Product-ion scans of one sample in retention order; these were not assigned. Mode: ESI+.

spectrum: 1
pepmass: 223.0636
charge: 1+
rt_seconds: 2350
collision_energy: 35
mz: [207.0524, 209.0553]
h: [999, 86]

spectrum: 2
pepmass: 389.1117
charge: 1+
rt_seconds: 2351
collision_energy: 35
mz: [296.9626, 370.9658, 149.0936, 166.9802, 223.0111]
h: [999, 147, 100, 56, 43]

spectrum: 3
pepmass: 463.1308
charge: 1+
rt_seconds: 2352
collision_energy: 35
mz: [444.9346, 422.1324, 370.9983, 427.2607, 296.8530, 399.1946, 195.0676, 193.1446, 208.1258, 281.1981, 446.5462, 428.6590, 417.3708, 194.1629, 365.2697, 420.3315]
h: [999, 316, 226, 113, 97, 69, 66, 66, 64, 60, 58, 53, 53, 50, 49, 41]

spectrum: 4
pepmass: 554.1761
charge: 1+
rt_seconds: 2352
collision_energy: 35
mz: [371.2125, 535.7215, 536.4850, 518.7996, 517.7679, 534.4969, 507.3484, 513.1702, 355.0391, 537.1335, 455.0754, 425.0479, 515.8776, 525.0381, 429.1776]
h: [999, 539, 376, 301, 124, 121, 102, 100, 80, 52, 51, 48, 43, 43, 42]

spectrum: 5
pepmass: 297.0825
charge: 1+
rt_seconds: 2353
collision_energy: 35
mz: [281.0767]
h: [999]

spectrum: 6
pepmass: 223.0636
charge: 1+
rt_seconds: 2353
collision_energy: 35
mz: [207.1186, 208.9764]
h: [999, 93]

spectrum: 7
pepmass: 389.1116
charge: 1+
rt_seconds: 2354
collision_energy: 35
mz: [296.9328, 371.0316, 149.1140, 166.9914]
h: [999, 119, 104, 60]

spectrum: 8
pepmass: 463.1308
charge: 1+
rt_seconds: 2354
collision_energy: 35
mz: [445.0597, 422.1527, 297.0836, 444.3784, 223.2293, 194.1735, 371.4260, 208.1216, 427.2742, 399.3108, 398.3736]
h: [999, 274, 99, 70, 65, 64, 64, 60, 60, 57, 42]

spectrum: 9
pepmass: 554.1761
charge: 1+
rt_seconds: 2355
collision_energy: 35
mz: [371.0191, 536.2205, 535.4172, 518.0384, 518.8458, 533.9572, 537.0156, 482.2197, 509.8713]
h: [999, 438, 240, 161, 116, 66, 58, 54, 53]

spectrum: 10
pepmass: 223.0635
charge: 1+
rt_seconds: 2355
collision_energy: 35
mz: [207.0687, 208.9989]
h: [999, 87]

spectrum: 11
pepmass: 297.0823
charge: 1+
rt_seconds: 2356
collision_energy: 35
mz: [281.0991]
h: [999]

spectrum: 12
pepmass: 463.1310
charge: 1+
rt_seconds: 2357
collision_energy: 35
mz: [445.1914, 444.5375, 422.0616, 370.8395, 297.0573, 194.2021, 417.4172, 426.5060, 222.9239, 208.9727, 439.3877, 308.2797, 400.1179, 428.8488, 432.4218, 427.2455, 440.4716, 355.8553]
h: [999, 422, 331, 156, 102, 95, 81, 74, 73, 73, 67, 67, 66, 65, 60, 57, 48, 40]

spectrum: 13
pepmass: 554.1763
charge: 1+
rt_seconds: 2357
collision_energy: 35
mz: [371.0240, 535.7784, 536.5547, 518.8605, 512.5912, 517.6813, 354.8469, 491.1440, 530.2381, 435.4766, 313.3754, 526.3974]
h: [999, 386, 248, 247, 160, 99, 83, 61, 43, 42, 42, 41]

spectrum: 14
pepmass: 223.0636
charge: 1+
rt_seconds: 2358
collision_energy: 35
mz: [207.0679, 209.0728]
h: [999, 76]

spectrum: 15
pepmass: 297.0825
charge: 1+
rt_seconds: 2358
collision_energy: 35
mz: [281.0534]
h: [999]

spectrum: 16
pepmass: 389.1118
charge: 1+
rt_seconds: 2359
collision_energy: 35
mz: [296.9605, 371.0548, 149.1637, 166.8339, 223.0882]
h: [999, 121, 99, 78, 47]

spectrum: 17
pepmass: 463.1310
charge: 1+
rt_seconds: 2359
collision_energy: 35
mz: [444.9628, 422.0528, 370.9218, 429.1098, 454.0711, 296.9381, 171.1216, 427.4078, 399.3545, 223.1129]
h: [999, 187, 136, 69, 67, 59, 55, 50, 44, 41]

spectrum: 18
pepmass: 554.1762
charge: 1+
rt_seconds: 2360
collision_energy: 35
mz: [370.9760, 536.1476, 518.9203, 535.3536, 491.3318, 537.4495, 355.0767, 512.6852, 433.0931, 509.1306, 522.2755, 418.8008, 525.9792, 517.3732, 536.7961, 327.1481]
h: [999, 684, 522, 243, 109, 101, 95, 83, 77, 75, 65, 56, 46, 41, 41, 41]

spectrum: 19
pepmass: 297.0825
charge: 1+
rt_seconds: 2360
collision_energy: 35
mz: [281.0875]
h: [999]

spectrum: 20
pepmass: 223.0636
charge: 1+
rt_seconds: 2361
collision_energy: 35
mz: [207.0862, 209.0334]
h: [999, 82]

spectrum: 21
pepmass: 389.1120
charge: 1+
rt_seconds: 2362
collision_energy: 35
mz: [296.9744, 371.0379, 149.0421, 223.0392]
h: [999, 130, 98, 51]

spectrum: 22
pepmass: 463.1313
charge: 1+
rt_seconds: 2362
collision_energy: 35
mz: [445.0016, 370.9643, 444.3655, 421.7419, 399.1533, 442.5152, 422.3998, 416.7914, 223.0791, 429.1672, 149.0085, 193.1926, 448.0614, 407.0572, 297.0953, 210.1131, 390.9410, 438.9377, 351.1566, 274.7723, 355.2372, 443.3400, 364.8413]
h: [999, 312, 248, 161, 150, 96, 89, 80, 80, 72, 60, 59, 59, 55, 53, 52, 50, 49, 48, 47, 43, 42, 40]

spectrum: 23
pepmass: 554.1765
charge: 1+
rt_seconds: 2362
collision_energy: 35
mz: [371.1072, 536.0627, 518.7296, 535.2704, 536.8453, 512.5840, 531.0239, 491.0622, 412.4404, 387.6606, 494.3516, 513.4909, 509.3430, 474.5803, 437.2350, 508.4645, 283.1417, 381.0167, 336.0679, 197.1384, 300.9902]
h: [999, 797, 547, 379, 143, 125, 124, 106, 77, 68, 60, 60, 59, 59, 58, 55, 53, 50, 49, 44, 43]

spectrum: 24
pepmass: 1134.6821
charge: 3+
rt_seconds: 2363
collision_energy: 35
mz: [797.2186, 932.2200, 826.2697, 753.7017, 1650.4133, 988.2620, 1424.2791, 798.1011, 1023.8411, 1116.2645, 1172.5526, 1080.2113, 1749.9855, 825.3695, 1538.4182, 1807.0759, 875.4255, 1081.1958, 1056.1147, 1024.5426, 1749.1300, 931.5364, 1537.2833, 876.2705, 989.0920, 1385.4972, 1893.3973, 1169.7092, 1354.3878, 1240.1593, 1808.0963, 1353.3973, 1173.3170, 1329.0060, 1805.9415, 816.4591]
h: [999, 531, 509, 423, 393, 363, 333, 325, 286, 275, 249, 247, 245, 243, 242, 226, 206, 189, 184, 181, 180, 170, 168, 160, 155, 152, 151, 150, 146, 145, 144, 144, 143, 141, 140, 132]

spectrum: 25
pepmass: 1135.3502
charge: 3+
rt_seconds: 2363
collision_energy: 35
mz: [798.1556, 797.2883, 1081.3213, 826.8986, 1024.9485, 989.7271, 753.7423, 988.7791, 932.9789, 1117.0063, 1424.2681, 1807.7555, 825.9211, 1354.2467, 1173.5068, 932.0050, 755.1157, 876.6241, 1650.5690, 1240.1975, 1806.3141, 1056.2815, 1749.5819, 1169.2617, 1807.0233, 1329.3085, 1750.6876, 754.5156, 1751.6312, 1241.4006, 1538.3016, 1651.6055, 1353.3707, 1425.3422, 1386.6173, 1896.5265]
h: [999, 619, 581, 544, 450, 450, 448, 418, 350, 337, 334, 333, 330, 308, 304, 267, 262, 262, 243, 215, 212, 204, 200, 197, 195, 189, 188, 186, 181, 177, 177, 174, 170, 169, 163, 149]

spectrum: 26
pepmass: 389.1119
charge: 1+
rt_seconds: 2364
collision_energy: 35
mz: [296.9527, 371.0701, 149.0765, 166.9676, 223.0588]
h: [999, 136, 95, 75, 41]

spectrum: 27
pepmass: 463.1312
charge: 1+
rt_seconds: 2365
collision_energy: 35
mz: [444.9124, 370.9743, 422.1090, 446.1256, 399.0434, 443.9676, 418.2360, 207.1533, 194.0860, 149.1245, 427.2734, 297.2083, 195.0627, 193.2365, 208.0820, 428.7339, 399.7822]
h: [999, 244, 234, 101, 73, 68, 67, 64, 62, 60, 60, 53, 49, 49, 48, 45, 44]

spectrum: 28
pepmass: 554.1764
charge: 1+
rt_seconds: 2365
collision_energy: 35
mz: [370.9514, 518.6679, 536.2893, 535.6558, 537.1683, 534.4699, 509.2849, 354.7567, 223.0069, 508.1529, 491.2565]
h: [999, 559, 448, 314, 84, 82, 75, 73, 66, 62, 41]

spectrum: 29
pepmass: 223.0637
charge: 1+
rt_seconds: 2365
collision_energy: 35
mz: [207.0585, 209.0792]
h: [999, 76]

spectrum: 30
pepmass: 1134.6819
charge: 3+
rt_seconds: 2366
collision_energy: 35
mz: [797.0786, 932.0356, 825.7428, 1081.1289, 1023.8330, 753.7444, 1750.4652, 798.0634, 988.3490, 1116.1422, 1806.4847, 1080.4137, 826.4954, 1240.2559, 875.1971, 1807.5922, 1024.6338, 1173.0420, 1424.1967, 1651.6393, 1650.7089, 1353.0001, 1169.4031, 1749.4031, 1895.2672, 1385.4735, 1808.4972, 1751.5310, 1893.9011, 989.1899, 1241.2881, 1353.9902, 876.2393, 1538.1798, 1328.9756, 1056.4094]
h: [999, 646, 622, 590, 589, 559, 483, 477, 470, 466, 438, 399, 384, 384, 346, 336, 319, 287, 279, 274, 245, 238, 230, 225, 222, 210, 203, 198, 188, 178, 174, 170, 167, 155, 155, 149]

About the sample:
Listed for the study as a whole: Physcomitrium patens, blank sample
Mass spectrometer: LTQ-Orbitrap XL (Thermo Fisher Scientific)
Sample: strain: Gransden; treatment: 18O treatment; tissue: gametophore; organism: Physcomitrium patens
Dataset: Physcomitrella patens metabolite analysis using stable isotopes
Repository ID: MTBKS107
